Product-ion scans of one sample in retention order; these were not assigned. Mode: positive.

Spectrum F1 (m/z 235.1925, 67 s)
<pre>
130.9803:5
133.1259:8
149.1436:6
158.0006:8
159.1393:15
163.0938:23
165.0493:33
173.1795:14
175.1124:6
176.1612:7
179.0646:9
187.0236:7
189.0132:38
189.9949:21
191.0674:89
193.0621:29
199.1187:8
207.1055:100
210.0231:9
217.0492:46
218.1436:8
220.0765:83
</pre>

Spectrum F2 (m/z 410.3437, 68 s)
<pre>
134.1111:6
162.0945:32
163.0400:7
190.0620:75
191.0693:9
283.1503:100
284.1351:23
289.0134:31
</pre>

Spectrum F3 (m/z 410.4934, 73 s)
<pre>
162.1168:28
190.0523:76
191.0580:7
283.1699:100
284.1505:21
288.7496:11
289.1339:20
</pre>

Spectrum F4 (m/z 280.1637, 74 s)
<pre>
148.0883:4
153.0513:14
177.0409:4
180.0236:100
182.0305:21
205.0486:58
219.0007:12
220.0403:21
231.0332:12
252.2355:5
261.0771:6
263.0682:26
</pre>

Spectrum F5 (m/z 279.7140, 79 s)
<pre>
142.0623:4
148.0609:9
149.0482:5
153.0128:7
180.0288:100
182.1249:6
205.0125:30
219.0154:13
220.0487:8
231.1114:5
252.0450:6
259.9933:6
263.0797:9
</pre>

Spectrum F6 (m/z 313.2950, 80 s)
<pre>
109.1094:43
109.9177:25
123.1474:29
125.1022:35
137.1185:28
172.2009:100
177.2052:27
185.1093:21
211.0510:23
211.9663:28
213.2355:29
223.9905:23
239.2570:24
253.1082:38
253.9513:22
257.1806:67
268.0615:35
269.0005:25
284.1498:22
294.1130:39
296.0855:48
297.0779:24
</pre>

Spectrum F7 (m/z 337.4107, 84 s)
<pre>
115.0867:5
143.0256:24
189.0161:85
190.0489:10
203.0444:4
205.0603:100
206.0886:22
221.0467:16
231.0755:18
249.0309:32
250.1120:5
254.9618:4
267.0287:80
268.0239:16
303.1859:12
319.0852:7
321.2754:9
</pre>

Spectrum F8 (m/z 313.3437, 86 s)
<pre>
123.0288:26
137.0777:25
159.0404:24
185.0357:42
221.1780:25
224.0859:26
229.0049:28
239.1193:100
251.0138:28
253.2191:40
257.2156:78
284.0840:25
285.1080:33
289.7095:30
292.1173:36
294.0253:47
294.2498:49
295.0016:42
295.2820:41
296.2885:56
297.0826:79
299.9156:29
</pre>

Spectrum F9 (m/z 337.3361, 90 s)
<pre>
115.0198:9
143.0374:31
144.0077:4
189.0113:87
189.9884:10
193.0481:4
205.0633:98
206.0654:25
221.0479:17
231.0495:26
232.0223:5
249.0451:33
250.0339:6
267.0242:100
268.0652:9
288.0844:4
291.0182:7
303.2597:10
306.1158:5
319.2005:7
321.0852:5
321.3063:8
</pre>

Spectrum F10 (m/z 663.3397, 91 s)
<pre>
495.2031:23
496.2151:5
551.2623:54
552.2705:29
607.3042:100
608.2650:40
646.1813:4
647.1984:4
652.8969:4
</pre>

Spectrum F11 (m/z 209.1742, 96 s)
<pre>
107.1056:8
108.9911:6
125.0840:10
132.0836:4
143.0559:12
145.0451:12
146.9592:18
149.0227:7
152.9914:20
163.1122:24
167.2096:5
189.1385:11
190.2407:8
191.0984:100
192.0014:26
192.9504:11
</pre>

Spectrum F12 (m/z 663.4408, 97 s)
<pre>
495.2636:11
496.2013:7
551.2447:64
552.3201:26
607.3062:100
608.2471:39
609.2631:5
645.6575:5
646.1794:5
</pre>

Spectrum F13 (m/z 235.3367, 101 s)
<pre>
159.0798:9
163.1063:11
165.0707:8
173.1431:18
174.1019:12
175.0541:8
176.0862:26
187.9649:8
189.0391:30
189.8927:16
191.1160:74
192.0771:9
193.1378:34
193.8663:19
194.9946:7
199.1763:15
203.8359:20
207.0208:93
208.0075:17
217.0923:61
220.0661:100
227.0219:8
</pre>

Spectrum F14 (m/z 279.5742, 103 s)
<pre>
120.0398:5
149.0234:4
150.0461:4
153.0074:9
166.0529:5
177.9822:5
180.0273:100
182.0714:21
205.0336:32
219.0042:15
220.0424:18
248.0152:4
249.0371:4
261.1388:7
263.0503:11
</pre>

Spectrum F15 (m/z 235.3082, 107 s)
<pre>
121.0258:9
136.0443:13
146.9857:9
150.0139:13
163.0718:18
164.9778:12
173.1671:12
175.1004:21
176.0879:14
179.0284:10
187.9755:9
189.0951:28
189.9752:44
191.0716:83
193.0180:78
193.8880:8
203.9495:10
205.0279:14
207.0464:100
217.0701:40
220.0252:72
221.0136:13
</pre>

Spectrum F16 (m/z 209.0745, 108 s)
<pre>
125.0850:28
138.1152:6
145.9277:16
151.0329:8
153.9905:16
163.0482:31
165.0804:21
173.1470:12
178.9903:10
179.9576:5
181.0997:11
188.9914:12
189.9004:28
191.1084:100
</pre>

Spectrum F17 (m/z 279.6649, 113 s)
<pre>
119.9795:4
148.0617:5
148.9479:5
153.0316:8
162.0007:5
165.0957:4
180.0412:100
182.0444:20
205.0587:38
219.0483:12
220.0070:14
231.0521:9
235.0173:6
245.2598:4
248.0492:4
249.0349:10
252.1311:11
261.1754:5
262.1274:7
263.0739:11
</pre>

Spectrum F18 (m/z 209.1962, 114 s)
<pre>
111.1159:12
138.0224:7
152.8657:9
153.9591:13
162.9969:5
165.1467:6
167.0609:8
168.0525:6
176.0665:10
179.1721:10
184.9594:10
187.0844:15
191.0633:100
191.9023:7
193.1462:7
196.0217:13
197.8655:10
</pre>

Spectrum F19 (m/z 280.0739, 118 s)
<pre>
120.0771:6
153.0354:10
180.0262:100
182.0401:9
205.0695:47
219.0246:10
220.0529:20
231.0246:9
252.1970:6
263.0649:14
</pre>

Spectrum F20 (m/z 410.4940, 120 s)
<pre>
134.0575:5
162.0815:31
177.2096:4
190.0201:88
191.0470:8
283.1765:100
284.1624:32
288.9373:20
289.1406:16
290.0271:14
365.1076:5
385.8558:4
387.8375:9
389.0153:5
393.0334:5
</pre>

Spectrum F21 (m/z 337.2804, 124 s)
<pre>
115.0591:6
143.0399:23
156.0209:4
189.0488:77
190.0744:8
205.0627:97
206.1049:26
221.0477:10
231.0431:24
249.0446:38
250.0731:8
267.0583:100
268.1324:11
303.3074:4
319.0826:6
</pre>

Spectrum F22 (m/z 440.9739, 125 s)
<pre>
341.9550:23
342.3512:17
342.6888:15
343.1454:12
344.1564:12
352.0577:8
370.0782:9
376.9763:9
382.0247:26
383.0837:31
395.0502:7
396.0710:100
396.9942:50
398.0117:17
405.0388:9
408.0374:17
419.1660:7
420.9540:9
422.0310:8
422.2797:8
423.0286:38
423.9951:9
</pre>

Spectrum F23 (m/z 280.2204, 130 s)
<pre>
153.1343:13
180.0517:100
182.1873:8
205.0570:67
219.0158:12
220.0747:31
231.1045:11
252.0360:7
263.0673:21
</pre>

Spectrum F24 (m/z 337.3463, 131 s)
<pre>
115.0594:5
143.0137:14
189.0392:75
190.0109:7
205.0904:100
206.0191:18
221.0639:16
231.0895:30
249.0842:30
250.0218:5
267.0183:87
268.0470:11
303.2799:6
316.1159:4
319.0596:5
321.3065:8
331.2984:4
</pre>

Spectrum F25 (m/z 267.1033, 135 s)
<pre>
135.1156:6
143.0711:19
169.0222:6
179.0023:5
189.0431:86
190.0056:6
191.0170:5
193.0497:6
205.1057:34
208.0218:5
209.0805:9
218.0113:5
221.1438:5
222.1075:7
225.0408:30
231.0835:22
239.0842:5
247.1290:26
247.9315:14
248.1742:14
249.0353:100
250.0050:10
</pre>

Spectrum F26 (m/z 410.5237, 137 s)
<pre>
134.1639:7
162.1171:25
163.0914:5
190.0471:91
191.0128:6
283.1744:100
284.1238:23
289.0760:32
298.0542:5
312.0611:4
365.0818:11
383.8607:4
386.9001:5
389.0530:5
</pre>

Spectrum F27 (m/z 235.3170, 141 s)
<pre>
121.1265:18
131.0233:12
132.9593:11
135.0940:11
159.0515:15
163.0421:13
165.0334:32
175.1700:16
175.8924:11
176.0790:14
179.0420:10
188.9955:22
189.1424:9
189.9803:35
191.0963:94
193.0068:48
193.9518:10
199.1236:9
207.0785:100
208.0612:11
217.0495:72
220.0506:48
</pre>

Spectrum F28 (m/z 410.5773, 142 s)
<pre>
134.1044:8
157.0990:5
162.0719:18
163.0825:5
190.0729:74
191.0711:10
283.1304:100
284.1360:19
289.0356:32
365.1313:9
387.3626:6
393.1377:10
</pre>

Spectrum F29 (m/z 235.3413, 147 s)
<pre>
122.1024:16
146.9903:6
159.0297:21
160.1168:10
163.1295:18
165.0030:13
176.1677:9
177.0969:7
189.0226:39
189.9589:19
191.0184:36
193.0989:42
193.9367:6
205.0010:13
206.1160:16
207.0647:100
208.0237:25
213.8164:11
217.0577:54
218.0857:23
220.0574:64
220.9934:14
</pre>

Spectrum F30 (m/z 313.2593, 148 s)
<pre>
109.1114:72
172.1627:92
184.0552:29
187.0644:40
211.9592:25
231.0970:31
235.9953:26
237.9582:31
239.1233:54
252.9612:49
253.9460:49
257.0909:100
257.2438:52
267.9583:58
284.0219:33
284.2466:42
287.8978:33
289.9591:28
294.0450:40
295.3228:45
295.8823:27
297.0952:57
</pre>

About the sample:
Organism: Fungi
Instrument: amaZon X
Preparation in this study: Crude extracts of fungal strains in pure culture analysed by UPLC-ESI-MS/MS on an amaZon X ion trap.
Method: UPLC-ESI-MS/MS, amaZon X
Material: crude extract of pure fungal culture
Setting: root endosphere isolate
Data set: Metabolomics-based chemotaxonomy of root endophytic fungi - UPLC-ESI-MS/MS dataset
